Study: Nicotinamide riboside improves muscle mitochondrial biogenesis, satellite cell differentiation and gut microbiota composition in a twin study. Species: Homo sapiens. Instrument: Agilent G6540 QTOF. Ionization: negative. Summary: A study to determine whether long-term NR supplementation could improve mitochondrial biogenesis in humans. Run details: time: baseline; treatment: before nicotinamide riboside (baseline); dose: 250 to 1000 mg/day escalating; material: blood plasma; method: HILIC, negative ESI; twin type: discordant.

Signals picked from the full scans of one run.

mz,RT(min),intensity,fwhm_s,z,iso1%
378.997,0.12,2.3e3,6,-,-
1575.327,0.41,2.8e3,2,-,-
1021.217,0.42,1.5e5,2,1,32
1085.230,0.42,1.2e5,3,1,34
1149.242,0.42,1.0e5,2,1,36
1213.255,0.42,8.2e4,2,1,39
1277.267,0.42,7.0e4,2,1,40
1341.279,0.42,5.4e4,2,1,47
1405.292,0.42,4.6e4,2,1,46
1469.303,0.42,3.7e4,2,1,47
1533.316,0.42,2.7e4,2,1,52
1597.329,0.42,1.9e4,2,1,54
1191.253,0.42,9.3e3,2,-,-
1255.265,0.42,7.8e3,2,-,-
1319.280,0.42,6.1e3,2,-,-
1147.226,0.42,5.9e3,2,-,-
1447.305,0.42,4.3e3,2,-,-
1511.315,0.42,3.0e3,2,-,-
701.155,0.43,3.7e5,2,1,21
765.168,0.43,3.4e5,2,1,24
637.143,0.43,2.9e5,2,1,20
829.180,0.43,2.8e5,2,1,27
893.192,0.43,2.2e5,2,1,29
957.205,0.43,1.8e5,2,1,27
573.130,0.43,1.2e5,2,1,20
743.166,0.43,3.0e4,2,-,-
679.154,0.43,2.9e4,2,-,-
807.178,0.43,2.7e4,2,-,-
871.191,0.43,2.2e4,2,-,-
509.117,0.43,1.9e4,2,-,-
935.204,0.43,1.6e4,2,-,-
729.185,0.43,1.5e4,2,-,-
793.196,0.43,1.4e4,2,-,-
999.216,0.43,1.4e4,2,-,-
1063.230,0.43,1.3e4,2,1,39
857.208,0.43,1.2e4,2,-,-
827.164,0.43,1.2e4,2,-,-
891.176,0.43,1.1e4,2,-,-
1127.242,0.43,1.1e4,2,-,-
921.220,0.43,1.0e4,2,-,-
955.189,0.43,9.8e3,2,-,-
985.232,0.43,8.7e3,2,-,-
1019.202,0.43,7.7e3,2,-,-
1049.246,0.43,7.5e3,2,-,-
615.141,0.44,2.9e4,2,-,-
551.127,0.44,1.7e4,2,-,-
510.999,0.44,2.7e3,9,-,-
283.000,0.44,2.4e3,5,-,-
583.256,0.45,2.3e5,2,1,35
595.494,0.45,8.3e4,2,1,36
575.467,0.45,4.3e4,2,-,-
573.452,0.45,4.3e4,2,-,-
293.176,0.45,5.3e3,5,-,-
372.998,0.45,3.9e3,7,-,-
630.998,0.45,2.7e3,43,-,-
664.999,0.45,2.5e3,32,-,-
688.999,0.45,2.3e3,34,-,-
593.478,0.46,7.0e4,2,1,38
591.462,0.46,2.3e4,2,-,-
160.842,0.46,6.5e3,2,-,-
162.839,0.46,5.5e3,2,-,-
258.999,0.46,5.5e3,6,-,-
472.999,0.46,4.2e3,6,-,-
498.997,0.46,3.7e3,22,-,-
464.997,0.46,3.6e3,10,-,-
291.001,0.46,3.5e3,4,-,-
486.998,0.46,3.1e3,20,-,-
653.001,0.46,2.8e3,2,-,-
624.998,0.46,2.7e3,18,-,-
763.002,0.46,2.6e3,23,-,-
648.997,0.46,2.6e3,23,-,-
288.997,0.46,2.6e3,8,-,-
650.998,0.46,2.6e3,43,-,-
660.999,0.46,2.5e3,34,-,-
666.999,0.46,2.3e3,28,-,-
733.002,0.46,2.3e3,30,-,-
821.003,0.46,2.2e3,44,-,-
809.002,0.46,2.2e3,27,-,-
423.001,0.47,4.2e3,9,-,-
480.999,0.47,3.8e3,6,-,-
366.997,0.47,3.5e3,10,-,-
398.999,0.47,3.0e3,5,-,-
598.997,0.47,3.0e3,27,-,-
612.999,0.47,2.8e3,23,-,-
670.999,0.47,2.8e3,14,-,-
658.999,0.47,2.8e3,24,-,-
799.002,0.47,2.7e3,9,-,-
765.001,0.47,2.6e3,17,-,-
656.999,0.47,2.5e3,25,-,-
638.998,0.47,2.4e3,32,-,-
741.001,0.47,2.3e3,13,-,-
753.000,0.47,2.3e3,68,-,-
857.004,0.47,2.2e3,46,-,-
807.001,0.47,2.2e3,43,-,-
785.002,0.47,2.2e3,13,-,-
959.003,0.47,2.2e3,8,-,-
803.001,0.47,2.2e3,26,-,-
543.000,0.48,3.0e3,7,-,-
619.001,0.48,2.8e3,15,-,-
713.001,0.48,2.8e3,23,-,-
